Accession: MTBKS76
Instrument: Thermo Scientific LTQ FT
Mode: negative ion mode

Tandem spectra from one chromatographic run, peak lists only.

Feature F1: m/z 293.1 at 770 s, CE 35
86.8,7  89.0,33  101.0,67  112.9,100  119.0,80  131.1,79  143.0,26  161.1,6  275.0,73  275.9,9

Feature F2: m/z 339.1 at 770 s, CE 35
280.8,12  282.9,2  293.0,100

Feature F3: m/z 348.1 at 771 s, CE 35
207.0,100  208.1,3  278.9,3  290.9,26  304.0,100  305.0,6

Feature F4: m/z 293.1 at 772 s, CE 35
88.9,44  100.9,64  113.0,83  118.9,72  130.9,79  131.9,6  143.0,21  161.0,10  275.1,100  276.1,11

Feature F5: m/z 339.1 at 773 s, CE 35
218.9,3  280.8,13  282.9,3  291.8,3  293.0,100  294.0,5  295.2,2  295.9,3  321.1,2

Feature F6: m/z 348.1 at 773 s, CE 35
207.0,98  208.0,4  278.8,3  290.9,22  303.2,5  304.0,100  305.0,5

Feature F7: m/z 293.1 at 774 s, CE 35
88.9,47  100.9,58  113.0,88  113.9,8  119.0,83  130.9,100  143.0,16  178.9,15  275.0,93  276.0,18

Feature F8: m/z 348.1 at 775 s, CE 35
207.0,99  208.1,5  278.9,3  290.8,27  303.9,100  305.0,8

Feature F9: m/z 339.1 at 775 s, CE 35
255.0,3  280.9,25  281.8,4  282.9,6  292.1,5  293.0,100  294.0,7  295.1,3  296.1,3  320.3,5

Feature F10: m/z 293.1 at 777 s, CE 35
89.0,50  95.0,11  101.0,65  113.1,82  118.9,71  131.0,100  143.0,26  161.0,10  275.1,81  276.3,12

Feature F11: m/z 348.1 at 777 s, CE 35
207.0,97  208.1,4  279.0,2  290.9,22  303.0,3  304.1,100  305.1,5

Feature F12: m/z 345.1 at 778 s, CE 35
137.0,8  161.0,12  175.1,5  276.1,8  276.8,29  278.0,11  298.0,18  298.9,100  299.9,26  301.0,5

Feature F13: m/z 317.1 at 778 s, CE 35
110.9,25  113.0,44  137.0,15  154.9,47  160.8,19  178.9,37  202.9,25  221.0,19  256.9,100  275.0,67

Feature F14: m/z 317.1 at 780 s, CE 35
110.9,25  112.9,59  154.8,57  160.9,17  179.0,46  202.9,38  220.9,22  238.9,16  257.1,100  275.0,80

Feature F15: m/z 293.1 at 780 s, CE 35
89.0,18  101.0,43  113.0,100  118.9,42  131.0,82  142.9,20  218.8,28  224.0,20  250.1,18  275.0,50

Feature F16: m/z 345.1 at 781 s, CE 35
136.9,9  223.1,13  276.9,66  287.1,9  298.3,48  299.1,100  300.0,29  301.0,17  326.2,12  326.9,12

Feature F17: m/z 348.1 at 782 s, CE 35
206.9,99  207.9,5  278.9,3  290.8,25  302.9,2  304.0,100  305.0,8

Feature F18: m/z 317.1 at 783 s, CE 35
111.0,30  113.0,74  137.0,22  154.9,74  166.9,22  179.1,47  203.0,42  220.9,29  256.9,100  275.0,85

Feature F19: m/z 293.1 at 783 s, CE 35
100.9,39  113.0,100  118.9,35  131.1,60  163.0,22  218.9,47  223.9,21  246.9,38  248.0,23  275.0,50

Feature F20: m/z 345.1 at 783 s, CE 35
175.0,23  218.9,12  222.9,18  276.9,100  277.9,17  286.0,21  298.0,73  299.0,80  300.1,16  301.1,28

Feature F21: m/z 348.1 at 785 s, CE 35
206.9,96  207.9,3  278.8,4  290.8,24  304.0,100  305.1,5

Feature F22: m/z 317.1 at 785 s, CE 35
111.0,48  113.0,100  154.9,79  160.9,37  178.9,79  202.9,65  221.0,52  239.0,35  256.9,91  275.0,68

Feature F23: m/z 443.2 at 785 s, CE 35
218.8,4  220.1,3  221.0,12  222.9,3  317.1,3  347.9,3  366.0,10  397.1,100  398.1,20  400.0,4

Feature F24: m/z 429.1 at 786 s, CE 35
343.9,3  361.0,3  382.3,5  382.9,9  384.2,11  384.8,100  385.8,6

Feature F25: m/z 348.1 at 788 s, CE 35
207.0,97  208.0,4  278.8,3  290.9,26  303.0,3  304.0,100  305.1,7

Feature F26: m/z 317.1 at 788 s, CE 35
111.0,45  113.0,100  155.0,76  179.1,78  197.0,33  202.9,43  221.0,46  256.9,69  258.9,35  275.1,41

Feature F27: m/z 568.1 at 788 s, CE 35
207.0,20  304.1,15  306.2,16  307.1,6  347.8,100  484.0,11  484.9,6  520.8,20  521.8,29  548.9,6

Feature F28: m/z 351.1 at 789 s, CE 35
189.0,100  190.1,11  209.0,14  282.0,6  291.0,6  291.9,9  292.9,45  294.9,8  306.0,19  307.1,5

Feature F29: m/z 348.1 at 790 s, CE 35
206.9,94  208.0,4  278.9,3  290.8,27  304.0,100  305.0,5

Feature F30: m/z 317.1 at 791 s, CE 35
111.0,46  113.0,100  137.0,29  155.0,83  161.0,30  178.9,79  203.0,47  220.9,65  239.0,29  257.0,45

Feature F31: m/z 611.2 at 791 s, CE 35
403.1,21  404.1,3  449.2,3  480.2,2  564.8,100  565.8,9  567.1,2  592.3,2

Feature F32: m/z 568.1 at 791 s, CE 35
207.0,27  304.1,18  306.1,15  347.9,100  349.1,7  520.8,13  521.8,26  523.0,16  524.8,7  548.5,7

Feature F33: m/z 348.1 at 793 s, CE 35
207.0,97  208.1,4  279.0,4  290.9,24  303.2,3  304.0,100  305.2,7

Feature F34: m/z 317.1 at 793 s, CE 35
110.9,47  113.0,100  136.9,35  154.9,84  167.0,29  179.0,65  202.9,41  221.0,40  238.9,41  257.0,31

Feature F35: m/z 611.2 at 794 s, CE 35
403.1,21  564.8,100  565.9,7

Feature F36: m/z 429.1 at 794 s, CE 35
344.5,2  381.6,4  382.9,8  384.8,100  385.9,7  411.0,2

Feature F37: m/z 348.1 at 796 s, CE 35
206.9,94  208.0,5  278.9,3  281.1,2  290.8,26  302.8,2  304.0,100  305.1,7

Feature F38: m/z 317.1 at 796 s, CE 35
111.0,53  113.0,100  137.0,41  154.9,96  160.9,39  167.1,34  179.0,78  202.9,62  221.0,32  257.0,39

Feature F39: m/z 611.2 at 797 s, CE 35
271.0,4  403.0,33  449.1,3  563.2,4  564.8,100  565.9,8

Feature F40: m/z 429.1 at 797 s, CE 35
361.0,2  382.0,3  382.9,6  384.8,100  385.9,6

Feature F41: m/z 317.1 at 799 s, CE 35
111.0,51  112.9,100  154.9,69  160.8,36  167.0,34  178.9,67  197.0,34  202.9,39  220.9,38  238.9,32

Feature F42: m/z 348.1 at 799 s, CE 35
207.0,100  208.0,6  278.9,3  290.8,29  302.9,3  304.0,97  305.1,5

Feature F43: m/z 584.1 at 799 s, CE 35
208.9,18  316.9,14  335.0,25  367.2,18  404.0,8  421.9,100  423.0,19  496.9,41  498.0,8  537.9,8

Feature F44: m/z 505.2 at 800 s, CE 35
181.0,6  341.1,6  343.0,100  344.0,15  457.9,5  458.8,5  460.0,11  461.0,3

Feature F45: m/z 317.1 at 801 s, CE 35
110.9,52  112.9,100  155.0,74  160.9,30  178.9,87  196.9,32  202.9,60  221.0,35  238.9,44  257.0,30

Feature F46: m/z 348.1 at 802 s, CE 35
207.0,98  208.1,3  278.9,3  290.9,24  304.0,100  305.1,6

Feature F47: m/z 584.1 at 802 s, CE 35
208.9,17  317.0,12  335.0,24  367.1,15  404.0,9  421.9,100  423.1,13  497.0,41  498.0,7  536.9,6

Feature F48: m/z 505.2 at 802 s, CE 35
181.0,9  341.1,9  343.0,100  344.1,11  446.9,5  448.9,3  457.9,4  458.9,9  460.0,13  461.0,5

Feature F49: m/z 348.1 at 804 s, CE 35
207.0,91  208.1,3  278.9,3  290.9,26  304.0,100  305.1,7

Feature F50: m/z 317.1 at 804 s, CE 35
111.0,49  113.0,97  155.0,100  160.9,37  179.0,79  197.0,27  202.9,47  220.9,41  238.9,38  256.9,30

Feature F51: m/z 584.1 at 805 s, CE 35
209.1,21  316.9,26  334.8,24  367.2,37  404.3,9  409.1,10  422.0,100  423.1,23  497.0,41  538.6,9

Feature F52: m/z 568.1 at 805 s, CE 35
207.1,16  304.1,24  306.2,12  347.9,100  484.7,5  520.3,8  521.0,12  521.8,18  522.9,12  548.5,8

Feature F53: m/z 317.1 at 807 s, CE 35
111.0,45  112.9,100  137.0,29  155.0,69  160.7,23  179.0,61  196.9,26  202.9,46  221.0,37  238.9,30

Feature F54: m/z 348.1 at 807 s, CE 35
206.9,100  208.1,4  279.0,5  290.9,27  304.0,100  305.1,8

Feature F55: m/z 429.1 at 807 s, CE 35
361.0,3  382.0,3  382.9,12  384.9,100  385.9,5

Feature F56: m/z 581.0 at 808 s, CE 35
316.9,100  360.3,37  361.2,9  495.3,10  500.1,8  511.1,8  533.5,13  534.8,67  536.0,29  536.9,10

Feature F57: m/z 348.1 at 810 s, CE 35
207.0,96  208.0,3  278.9,3  290.9,26  304.0,100  305.1,8

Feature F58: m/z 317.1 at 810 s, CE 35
110.9,44  112.9,100  137.0,30  155.0,78  160.9,39  179.0,68  196.9,27  202.9,38  221.0,49  239.0,28

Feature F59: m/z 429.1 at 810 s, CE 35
339.0,2  361.0,2  382.2,5  383.1,9  384.8,100  385.9,4

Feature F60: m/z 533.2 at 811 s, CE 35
306.2,3  324.9,7  464.2,4  465.0,12  465.7,2  486.8,100  488.0,7  488.9,2

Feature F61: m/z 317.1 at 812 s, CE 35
110.9,43  112.9,100  137.0,30  154.9,79  167.0,29  179.0,69  196.9,25  202.9,48  220.8,43  256.9,32

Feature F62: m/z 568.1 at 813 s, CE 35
207.1,14  219.0,6  304.0,19  306.1,13  347.8,100  520.7,20  521.8,13  522.7,13  548.5,7  549.8,4

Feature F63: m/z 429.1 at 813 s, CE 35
345.0,3  357.0,3  361.1,2  381.8,4  382.9,8  384.2,15  384.9,100  385.9,6

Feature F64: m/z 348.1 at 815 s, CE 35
207.0,99  208.1,3  278.9,3  290.9,23  302.9,3  304.0,100  305.1,6

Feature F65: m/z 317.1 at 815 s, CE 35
111.0,48  112.9,100  137.0,22  154.8,81  161.0,23  166.9,25  179.0,77  203.0,49  220.9,47  239.0,27

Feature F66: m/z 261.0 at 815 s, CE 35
97.0,5  163.0,5  180.9,93  182.0,11  183.1,5  198.9,100  200.1,10  207.1,5  214.9,37  243.0,8

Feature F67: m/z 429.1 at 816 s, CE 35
345.1,2  356.9,2  361.0,5  382.0,5  382.9,14  384.8,100  386.0,6  411.1,2

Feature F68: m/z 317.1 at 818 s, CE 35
101.0,28  111.0,38  113.0,100  155.0,93  161.0,34  166.9,25  179.0,69  202.9,44  220.9,40  256.9,35

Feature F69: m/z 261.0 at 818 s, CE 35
96.8,5  119.1,4  180.9,97  182.0,9  198.9,100  199.9,9  214.9,31  215.9,4  227.0,5  242.9,5

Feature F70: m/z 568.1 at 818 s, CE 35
207.0,26  304.1,16  347.3,18  348.0,100  349.1,10  510.8,8  520.9,20  521.9,26  522.7,21  529.3,11

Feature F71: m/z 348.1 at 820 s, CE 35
207.0,99  208.0,3  278.9,3  290.8,24  304.0,100  305.0,5

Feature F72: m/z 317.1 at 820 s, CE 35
111.0,46  112.9,100  154.9,83  160.9,33  167.0,35  179.1,88  202.9,37  220.9,70  238.9,27  258.9,25

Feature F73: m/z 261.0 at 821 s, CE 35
119.0,5  135.0,5  180.9,87  182.0,9  198.9,100  199.9,9  214.9,35  216.0,5  227.0,5  242.9,6

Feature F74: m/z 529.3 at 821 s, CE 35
347.9,3  365.2,100  366.2,23  367.1,2  407.2,38  408.2,12  419.2,4  460.8,5

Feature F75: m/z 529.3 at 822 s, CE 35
347.9,2  365.2,100  366.2,24  407.2,43  408.2,10  419.3,3  461.0,2  511.3,3

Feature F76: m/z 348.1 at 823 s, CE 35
207.0,93  208.1,4  278.8,3  290.9,23  304.0,100  305.1,7  313.0,2

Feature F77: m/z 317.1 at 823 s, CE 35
110.9,57  113.1,100  154.8,93  160.8,40  179.0,90  197.0,39  203.0,51  221.0,68  256.9,33  299.0,43

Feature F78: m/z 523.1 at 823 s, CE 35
360.8,2  379.2,6  464.8,14  465.9,2  466.8,8  475.8,4  476.9,12  478.9,100  504.9,3

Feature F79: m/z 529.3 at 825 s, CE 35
365.2,100  366.2,23  407.2,39  408.3,8  419.3,2  511.2,3

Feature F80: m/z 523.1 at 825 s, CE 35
379.0,2  438.9,2  454.8,3  464.8,10  466.2,3  467.0,3  475.7,5  477.0,5  478.9,100

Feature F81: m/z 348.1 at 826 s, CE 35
207.0,96  208.0,5  278.9,3  290.9,27  303.0,3  304.0,100  305.0,7  313.1,2

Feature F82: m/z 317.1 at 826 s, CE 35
110.9,57  112.9,100  154.9,57  166.9,29  179.0,71  196.9,23  202.9,32  221.0,57  249.0,61  258.8,24

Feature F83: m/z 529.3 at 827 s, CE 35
365.3,100  366.2,22  407.3,40  408.3,8  419.3,3  511.3,2

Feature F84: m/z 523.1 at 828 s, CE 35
379.1,4  464.9,7  466.9,2  477.0,4  478.9,100

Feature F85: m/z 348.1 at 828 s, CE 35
207.0,100  208.1,6  279.0,3  290.8,25  304.0,99  305.0,9  312.9,2

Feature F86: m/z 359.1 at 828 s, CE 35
290.9,3  312.9,100  314.1,2

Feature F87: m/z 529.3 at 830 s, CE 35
365.2,100  366.2,21  407.2,39  408.3,9  419.2,4  511.3,2

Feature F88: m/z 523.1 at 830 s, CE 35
359.3,2  379.0,3  464.8,6  466.9,3  476.8,7  479.0,100

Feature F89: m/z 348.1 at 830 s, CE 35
206.9,100  208.0,3  278.9,2  290.8,25  303.0,2  304.0,95  305.1,6  312.9,2

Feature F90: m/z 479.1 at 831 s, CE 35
291.1,15  305.1,20  364.9,62  388.0,15  419.0,100  420.0,13  431.9,15  433.1,10  436.9,91  437.9,13

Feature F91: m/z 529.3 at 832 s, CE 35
365.2,100  366.2,24  407.2,40  408.2,8  419.2,4  511.4,2

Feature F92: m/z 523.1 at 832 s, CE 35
359.1,3  379.0,8  464.8,12  465.9,2  466.9,5  476.9,9  477.8,4  478.9,100

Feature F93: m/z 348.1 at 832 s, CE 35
207.0,93  208.1,4  249.1,2  278.9,2  290.9,23  304.0,100  305.0,7

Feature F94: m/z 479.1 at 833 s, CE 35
291.0,15  305.2,20  365.0,66  388.0,29  419.0,100  420.0,17  431.9,19  432.9,16  437.0,86  438.1,14

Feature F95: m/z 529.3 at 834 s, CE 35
365.2,100  366.2,20  407.2,38  408.2,9  419.3,4  511.2,2

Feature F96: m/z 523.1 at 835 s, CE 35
359.0,17  359.9,4  361.0,4  379.1,13  464.8,24  465.9,6  466.8,12  476.9,16  478.2,17  478.9,100

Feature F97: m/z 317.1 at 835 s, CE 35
110.9,10  113.0,22  155.1,13  179.0,17  202.9,11  220.9,17  249.1,100  250.1,10  258.9,13  260.9,9

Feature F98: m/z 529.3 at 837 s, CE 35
365.3,100  366.3,19  367.2,3  407.1,37  408.2,8  419.2,4  460.8,3  511.3,2

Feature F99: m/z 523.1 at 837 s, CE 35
359.2,13  379.1,31  464.8,44  466.1,9  466.9,29  475.6,10  477.0,25  478.2,18  479.0,100  479.9,10

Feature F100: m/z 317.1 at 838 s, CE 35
111.0,11  113.0,25  136.9,11  155.0,17  179.0,23  220.9,40  249.1,100  250.2,15  258.8,18  260.8,14

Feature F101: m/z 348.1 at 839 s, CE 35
207.0,93  208.1,4  278.9,4  290.9,23  303.4,8  304.0,100  305.1,7

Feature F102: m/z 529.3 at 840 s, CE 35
347.8,5  365.2,100  366.2,23  367.2,4  407.2,46  408.2,10  419.3,3  460.2,3  461.0,5  511.3,3

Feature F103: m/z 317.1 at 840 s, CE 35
111.0,19  113.1,41  155.1,32  179.0,29  202.9,29  218.8,28  220.9,96  249.0,100  258.9,42  260.8,26

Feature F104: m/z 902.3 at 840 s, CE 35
272.0,7  288.2,6  306.1,87  307.2,9  740.6,16  741.3,100  773.0,8  833.0,12  854.6,11  856.3,7

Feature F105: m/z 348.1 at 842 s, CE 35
206.9,99  208.0,4  278.8,6  290.8,26  303.1,10  304.0,100  305.1,5

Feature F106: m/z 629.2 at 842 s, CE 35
333.0,3  393.1,7  467.0,3  495.1,7  509.1,5  513.0,53  514.0,100  515.1,24  611.0,22  612.1,6

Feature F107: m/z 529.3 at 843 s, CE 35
308.0,7  347.9,7  365.2,100  366.2,25  367.2,5  407.2,52  408.3,11  460.9,9  470.8,5  482.9,5

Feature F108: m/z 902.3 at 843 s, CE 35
272.1,6  306.0,86  306.9,5  551.4,4  595.0,4  741.1,100  810.8,5  823.6,8  854.7,9  855.3,5

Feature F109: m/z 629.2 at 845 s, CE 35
393.1,6  467.2,3  470.1,3  495.1,5  509.1,6  513.1,48  514.1,100  515.2,20  611.1,20  612.2,5

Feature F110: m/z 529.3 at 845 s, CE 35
308.0,4  347.9,6  365.2,100  366.2,20  367.2,5  407.3,44  408.3,11  460.9,8  481.9,4  511.3,5

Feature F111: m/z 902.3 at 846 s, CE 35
272.0,5  306.1,100  529.2,3  740.0,4  741.2,61  833.2,11  834.6,5  854.3,12  855.7,6  856.9,6

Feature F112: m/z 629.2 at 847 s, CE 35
359.0,3  392.9,7  470.1,3  495.0,5  509.0,5  513.1,46  514.1,100  515.1,18  611.0,18  612.2,3

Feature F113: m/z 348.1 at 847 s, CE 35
207.0,96  208.1,5  278.9,3  290.9,25  303.0,8  304.1,100  305.2,7

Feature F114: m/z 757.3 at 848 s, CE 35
415.1,2  475.3,4  530.8,100  531.9,4  595.1,4  637.2,3  667.0,5  709.6,8  710.6,23

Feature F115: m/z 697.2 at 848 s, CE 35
593.1,3  599.3,3  651.0,100

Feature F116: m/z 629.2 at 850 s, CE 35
393.1,7  467.1,3  470.2,3  495.0,5  509.1,6  513.0,45  514.1,100  515.1,19  611.0,16  612.1,6

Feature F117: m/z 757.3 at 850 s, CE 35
295.1,2  470.9,2  530.8,100  532.0,5  667.1,3  710.6,21  711.7,3  712.8,2

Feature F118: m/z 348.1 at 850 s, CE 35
207.0,98  208.0,4  278.9,3  290.9,23  303.1,8  304.0,100  305.1,9
